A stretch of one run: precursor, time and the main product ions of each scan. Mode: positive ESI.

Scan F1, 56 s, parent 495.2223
strong (>30%): 244.0844 262.1002 280.1043 290.0893 308.1029 449.2197 449.2255 495.2186
medium (5-30%): 214.0753 431.2154

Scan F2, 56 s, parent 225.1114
strong (>30%): 188.1292 225.1095
medium (5-30%): 85.1008 87.0446 113.1318 179.1042 180.0046 189.0695 207.1029 207.1343

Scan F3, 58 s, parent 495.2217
strong (>30%): 206.1415 226.0797 244.0813 262.0942 293.1158 308.1079 374.1438 376.1559 449.2192 450.2169

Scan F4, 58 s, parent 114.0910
strong (>30%): 114.0258 114.0924

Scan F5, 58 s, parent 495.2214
strong (>30%): 244.0853 262.0939 263.1039 280.1098 290.0879 431.2359 449.2137 495.2214
medium (5-30%): 291.0899 293.1497

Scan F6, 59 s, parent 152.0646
strong (>30%): 89.0597 131.5514 140.5586 149.5600
medium (5-30%): 118.7351

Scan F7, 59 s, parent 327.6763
strong (>30%): 97.1031 188.1296 225.1130 327.6741
medium (5-30%): 124.0860 205.0311 226.1099 312.1583

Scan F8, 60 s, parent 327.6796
strong (>30%): 101.0584 188.1292 225.1105 226.1129 277.1388
medium (5-30%): 129.0620 132.0352 228.1142 262.0943 309.2278

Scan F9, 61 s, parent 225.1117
strong (>30%): 225.1122
medium (5-30%): 97.9688 114.0258 160.0293 160.0709 163.1109 191.0894 200.9694 216.0811 221.0271

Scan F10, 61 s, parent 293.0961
strong (>30%): 132.0634 162.0337 218.1168 221.0685 256.0894 276.2658 293.0939
medium (5-30%): 221.1099 275.2556 276.1403

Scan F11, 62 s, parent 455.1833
strong (>30%): 102.0581 222.0533 267.0655 268.0693 274.0959 325.1341 334.0999 455.1883
medium (5-30%): 249.1143 360.1667

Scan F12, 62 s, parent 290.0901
strong (>30%): 101.0604 132.0306 160.0289 192.0524 201.1245 216.1424 232.0916 244.0874 262.0987 280.1045

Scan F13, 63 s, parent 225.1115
strong (>30%): 225.1122
medium (5-30%): 111.9760 142.0166 170.1183 180.0712 183.0848 187.0331 188.1214 207.1343 214.0694

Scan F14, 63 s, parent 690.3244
strong (>30%): 244.0855 280.1087 298.0815 337.0423 449.2188 485.1929 486.1931
medium (5-30%): 232.0855 302.0867 375.1790

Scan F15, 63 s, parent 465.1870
strong (>30%): 142.0142 170.1209 188.1276 197.0077 213.0352 230.0448 268.0605 277.0627 331.1161 361.1823

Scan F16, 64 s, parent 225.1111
strong (>30%): 188.1269 225.1125
medium (5-30%): 109.1002 141.9550 143.1275 206.1656 208.1255 209.1547 216.1075 216.1454

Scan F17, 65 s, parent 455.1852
strong (>30%): 192.0525 202.0362 206.1428 248.1073 268.0664 279.0352 305.1594 362.1125 419.1845 455.1852

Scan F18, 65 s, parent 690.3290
strong (>30%): 232.0854 244.0807 262.0914 298.0713 374.1525 449.2150 485.1938 486.1825
medium (5-30%): 343.0508 449.2712

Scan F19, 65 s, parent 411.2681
strong (>30%): 188.0650 206.1403 207.1419
medium (5-30%): 102.0541 115.1132 170.1521 208.9005 344.0973 367.2679 393.3353

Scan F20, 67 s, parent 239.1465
strong (>30%): 83.0845 85.1007 113.0661 177.1090 195.1197 205.1420 239.1487

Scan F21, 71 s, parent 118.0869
strong (>30%): 118.0859
medium (5-30%): 97.6405

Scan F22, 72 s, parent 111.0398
strong (>30%): 98.5121 99.5294

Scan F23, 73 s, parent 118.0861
strong (>30%): 118.0860
medium (5-30%): 117.0558 118.2892

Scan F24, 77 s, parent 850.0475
strong (>30%): 248.9283 314.8756 807.9963 809.0035
medium (5-30%): 238.1054 431.9380 469.9526 677.9809 696.0247 792.7452

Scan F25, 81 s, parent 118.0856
strong (>30%): 118.0868
medium (5-30%): 116.9696 118.1054
weak (<5%): 118.4600

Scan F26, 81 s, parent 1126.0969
strong (>30%): 158.9635 188.0704 205.0974 321.9236 736.3571 777.1442 922.0197 1000.6492 1001.9387 1109.6139

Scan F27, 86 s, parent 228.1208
strong (>30%): 86.0976 118.0839 127.0733 149.0622 167.0596 183.1063 183.1251 184.1056 201.0201 228.1216

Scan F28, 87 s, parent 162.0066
strong (>30%): 84.9596 113.9663 115.9592 115.9999 125.9934 128.0342 162.0079
medium (5-30%): 97.0286 143.0965 143.9324

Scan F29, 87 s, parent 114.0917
strong (>30%): 114.0919
medium (5-30%): 97.0501

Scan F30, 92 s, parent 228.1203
strong (>30%): 114.0873 149.0548 183.1141 228.1176
medium (5-30%): 109.1043 110.0678 116.0727 122.0702 184.1165 211.9832

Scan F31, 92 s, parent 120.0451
strong (>30%): 84.9596 118.0861

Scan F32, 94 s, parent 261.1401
strong (>30%): 109.1063 132.1010 199.0940 216.0021 225.1573 231.9795 233.0920 245.0884

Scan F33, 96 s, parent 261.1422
strong (>30%): 84.0514 85.0476 86.0976 130.0463 132.1039 151.0859 152.1286 198.1108 224.1294 244.1433

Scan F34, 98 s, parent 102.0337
strong (>30%): 79.0204 90.5266 99.0244

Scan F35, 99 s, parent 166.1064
strong (>30%): 88.9523 108.0892 123.0783 124.0882 126.9479 130.9661 131.0708 144.9622 147.9913 149.0816

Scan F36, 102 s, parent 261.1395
strong (>30%): 84.0404 132.1030 198.1136 209.1533 229.9522 232.1096 246.0821 261.1400
medium (5-30%): 127.0732 148.0565

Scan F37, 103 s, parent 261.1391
strong (>30%): 132.1000 261.1375
medium (5-30%): 103.0889 130.0453 169.0879 174.9884 208.1570 239.9156 243.1689 252.0999

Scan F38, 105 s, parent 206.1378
strong (>30%): 104.0418 185.0132 188.1331 206.1417
medium (5-30%): 89.9394 115.0833 146.0582 158.9587 177.0007
weak (<5%): 116.8387

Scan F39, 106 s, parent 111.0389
strong (>30%): 79.0205 87.0076 92.9869 97.0287 99.0143

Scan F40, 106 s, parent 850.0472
strong (>30%): 247.0001 249.9049 307.0515 325.9637 686.9658 803.7767 808.0023 808.1337 808.3993
medium (5-30%): 543.9518

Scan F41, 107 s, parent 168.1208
strong (>30%): 84.9606 105.9689 120.9833 121.0993 140.9880 150.0103 151.0961 152.0993 158.0652

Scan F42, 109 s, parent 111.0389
strong (>30%): 88.0229 97.0293 98.5092 108.5361
medium (5-30%): 99.5315

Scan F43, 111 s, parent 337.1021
strong (>30%): 114.1065 151.1006 156.0770 181.1185 229.0941 247.0470 265.1329 268.2592 277.2548 328.6790

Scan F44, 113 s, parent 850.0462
strong (>30%): 115.8417 340.9261 344.0274 497.5709 675.9926 682.0770 682.2068 807.6819 807.9902 850.0551

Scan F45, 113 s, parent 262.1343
strong (>30%): 115.0770 132.1016 183.0984 183.1711 184.0303 201.1162 221.1072 229.1123 244.1211 262.1383

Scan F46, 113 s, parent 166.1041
strong (>30%): 89.0630 98.9533 121.0971 131.0663 143.0063 143.9922 144.9623 150.0883 162.0009
medium (5-30%): 106.9083

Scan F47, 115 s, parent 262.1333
strong (>30%): 102.0502 111.0566 111.0797 126.0916 161.1368 167.1034 169.0856 171.0767 173.0480 227.1726

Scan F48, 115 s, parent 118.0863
strong (>30%): 118.0875
medium (5-30%): 118.1424

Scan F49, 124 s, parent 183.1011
strong (>30%): 159.9694 165.0931 166.0979 172.0346 177.9779 183.1039
medium (5-30%): 97.9725 125.0620 141.9455 141.9645

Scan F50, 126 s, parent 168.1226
strong (>30%): 93.0693 133.0881 136.9619 144.0017 150.9955 151.0995
medium (5-30%): 152.0870

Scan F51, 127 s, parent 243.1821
strong (>30%): 86.1013 102.0896 111.0775 127.0891 164.0670 182.1205 200.9949 243.1810
medium (5-30%): 123.1184 147.1124

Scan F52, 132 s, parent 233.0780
strong (>30%): 101.0604 107.0911 135.0792 187.0901 197.1158 199.0295 199.1024 216.1131 217.1050 233.0768

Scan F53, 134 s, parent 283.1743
strong (>30%): 89.0612 89.0799 133.0854 177.1126 223.1068 240.1621 283.1752
medium (5-30%): 86.0966 136.0723 195.1171

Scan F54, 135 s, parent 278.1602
strong (>30%): 162.0407 188.1284 189.1344 278.1580
medium (5-30%): 144.0637 163.0551 206.1400 258.0498 268.0704 269.9060

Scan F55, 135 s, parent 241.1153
strong (>30%): 181.0837 181.1292 182.0883 198.0717 223.1187
medium (5-30%): 132.9712 163.1084 200.2065 211.1102 213.0846

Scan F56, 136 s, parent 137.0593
strong (>30%): 116.9655 137.0573

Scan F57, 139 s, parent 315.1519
strong (>30%): 182.0588 187.1075 255.1222 315.1557
medium (5-30%): 102.0903 127.9803 167.0700 197.0758 211.1246 313.1778

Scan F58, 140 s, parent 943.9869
strong (>30%): 287.1190 302.0452 361.1180 405.1759 438.1284 465.9833 594.2009 663.0323 851.0850 943.9849

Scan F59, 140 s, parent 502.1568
strong (>30%): 502.1562
medium (5-30%): 84.0477 152.0991 191.0207 283.1278 283.1545 317.0948 369.1254 395.0441 467.0868

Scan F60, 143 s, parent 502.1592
strong (>30%): 130.0531 215.1527 225.0946 243.1159 245.1414 255.1169 317.0983 321.8739 445.0630 455.1258

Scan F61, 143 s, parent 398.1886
strong (>30%): 131.1139 167.0711 184.0733 352.1924
medium (5-30%): 116.0770 131.0525 205.0851 217.1431 269.1519 314.1141

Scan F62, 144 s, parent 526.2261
strong (>30%): 211.0743 212.0779 293.1133 347.1484 348.1512
medium (5-30%): 133.0605 195.0994 251.1003 311.1259 521.2365

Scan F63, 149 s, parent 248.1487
strong (>30%): 102.0581 118.0840 121.0380 123.0805 170.1158 188.1256 189.1363 195.0949 232.1159 248.1452

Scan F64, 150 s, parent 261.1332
strong (>30%): 121.0708 123.0807 167.1111 197.1244 207.1487 209.1218 209.1477 217.7764 227.1261 243.1195

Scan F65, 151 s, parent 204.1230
strong (>30%): 95.0823 123.0797 151.0756 159.0991 163.0679 169.0878 186.9580 187.0980 187.1528 204.1202

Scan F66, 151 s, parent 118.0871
strong (>30%): 118.0883
medium (5-30%): 82.0118 101.0585

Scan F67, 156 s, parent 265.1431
strong (>30%): 111.1194 115.0769 117.0881 123.0827 123.1136 157.0863 206.9770 231.1199 248.1668 265.1395

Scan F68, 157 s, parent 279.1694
strong (>30%): 86.0958 86.1161 97.0384 149.0257 170.0821 207.1343 216.1191 219.8908 221.2193 231.1326

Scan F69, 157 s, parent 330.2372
strong (>30%): 97.0619 131.0867 149.0589 165.1254 171.0635 175.1515 200.1530 214.1393 246.9219 285.0847

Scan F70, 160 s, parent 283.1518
strong (>30%): 157.0820 165.1637 283.1524
medium (5-30%): 99.0422 127.0756 145.0436 159.1166 163.1059 176.1448 177.1435

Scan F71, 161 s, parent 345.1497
strong (>30%): 345.1492
medium (5-30%): 105.0337 147.0737 172.0451 172.1233 188.1248 203.0660 249.2169 256.0990 280.1653

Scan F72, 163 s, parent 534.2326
strong (>30%): 88.0378 137.0603 147.0472 162.0691 165.0934 271.1138 285.1090 294.0898 307.1663 423.1416

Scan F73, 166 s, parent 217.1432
strong (>30%): 105.0377 177.0957 181.1264 194.0909 217.1407
medium (5-30%): 125.0955 135.0884 165.1304 199.0856 199.1248

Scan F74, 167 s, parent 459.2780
strong (>30%): 101.0644 133.0849 149.1057 165.0640 208.1740 257.1382 262.9231 265.1735 343.0210 459.2722

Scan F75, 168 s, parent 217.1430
strong (>30%): 100.0397 101.0363 125.0932 135.0837 141.0893 165.0894 189.0884 191.1084 201.1073 217.1449

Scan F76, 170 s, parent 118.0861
strong (>30%): 118.0863
medium (5-30%): 114.9574

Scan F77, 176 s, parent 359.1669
strong (>30%): 105.0357 181.0507 199.0605 207.1000 221.1205 314.1107 315.2109 340.1371 347.7094 359.1680

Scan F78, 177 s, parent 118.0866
strong (>30%): 118.0866
medium (5-30%): 116.9676
weak (<5%): 118.2049

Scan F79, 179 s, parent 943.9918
strong (>30%): 433.0584 556.6666 943.9947
medium (5-30%): 155.0678 255.1328 260.1416 569.2792 576.6214 635.0975 753.0775

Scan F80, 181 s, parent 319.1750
strong (>30%): 99.0423 171.1017 189.1157 267.0885 319.1718
medium (5-30%): 93.0675 126.0514 227.1306 285.2427 300.1759

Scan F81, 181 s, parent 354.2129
strong (>30%): 171.1021 227.1247 245.1374 319.1746
medium (5-30%): 125.0890 189.1099 202.0420 227.1535 295.1718 320.1804

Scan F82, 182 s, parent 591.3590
strong (>30%): 86.0977 133.0859 197.0806 259.1048 265.1103 266.9293 316.1365 356.1040 371.1107 591.3605

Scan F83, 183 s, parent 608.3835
strong (>30%): 89.0607 117.0644 133.0952 233.1226 291.1586 293.2451 392.1219 478.2984 591.3660 608.3922

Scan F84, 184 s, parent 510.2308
strong (>30%): 181.0478 267.1550
medium (5-30%): 97.0306 142.0427 183.0526 228.1142 268.1512 273.0931 293.1021 340.1592

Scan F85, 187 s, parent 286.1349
strong (>30%): 97.0698 113.1339 125.0600 183.0983 209.1177 223.1335 244.1309 249.1501 251.1232 253.1490

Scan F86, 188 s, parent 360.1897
strong (>30%): 163.0783 166.0873 199.1817 201.0963 227.1726 279.1646 341.1681 342.2029 358.2771 360.1890

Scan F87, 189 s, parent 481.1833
strong (>30%): 137.0591 165.0718 243.1566 253.0857 257.0894 265.0866 269.1390 297.1083 365.0919 433.1536

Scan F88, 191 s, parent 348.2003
strong (>30%): 188.1277
medium (5-30%): 141.0730 151.0958 153.0865 154.1188 170.1160 189.1275 304.1949 331.2032 348.1990

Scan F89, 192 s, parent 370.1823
strong (>30%): 89.0598 177.1077 199.1271 211.1697 221.1345 370.1815
medium (5-30%): 133.0847 279.0154 362.7255 368.2097

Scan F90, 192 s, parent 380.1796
strong (>30%): 89.0595 133.0857 171.1044 189.1131 190.1171 191.1171 210.1380 221.1382 362.2220 371.2287

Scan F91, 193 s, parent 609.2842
strong (>30%): 233.0761 263.0765 421.1816
medium (5-30%): 97.0306 181.1025 263.1362 353.1646 415.1729 422.1836 516.7804

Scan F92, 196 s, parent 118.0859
strong (>30%): 118.0864 118.1165

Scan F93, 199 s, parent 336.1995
strong (>30%): 135.1209 144.1026 163.1115 164.9825 209.1176 227.1231 235.0967 283.1581 301.0962 301.1660

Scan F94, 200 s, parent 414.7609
strong (>30%): 133.0862 165.0897 177.1111 192.1738 289.0999 406.2441
medium (5-30%): 207.1029 221.1455 363.2445 396.3612

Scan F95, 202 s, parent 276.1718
strong (>30%): 188.1285 189.1261 231.8253 232.1802 243.1613 261.0764 276.1703
medium (5-30%): 206.1399 223.1395 225.1067

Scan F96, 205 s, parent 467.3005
strong (>30%): 89.0611 133.0840 177.1139 221.1358 232.1180 265.1611 450.2779 450.7746 458.7940 459.2859

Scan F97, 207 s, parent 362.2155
strong (>30%): 125.0913 188.1306 215.1472 242.9801 283.0980 326.2115 353.2699 362.2177
medium (5-30%): 161.0232 213.0180

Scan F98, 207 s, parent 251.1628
strong (>30%): 251.1616
medium (5-30%): 110.0742 114.1002 143.1086 169.0959 169.9630 187.0931 201.0908 204.9373 235.1546

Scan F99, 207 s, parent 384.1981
strong (>30%): 121.0424 184.0708 210.1122 217.1228 262.1698 279.1914 292.1229 351.2588 369.2709 384.1965

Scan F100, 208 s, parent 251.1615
strong (>30%): 251.1628
medium (5-30%): 84.9615 97.0659 99.0443 138.1254 157.0472 169.0855 191.0979 208.0941 227.9643

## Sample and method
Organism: Homo sapiens
Mass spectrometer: maXis
Sample: time: week 5.5; material: skin swab, Face; treatment: common beauty products applied; method: C18 positive ESI, maXis Q-TOF; clinical group: healthy
Project: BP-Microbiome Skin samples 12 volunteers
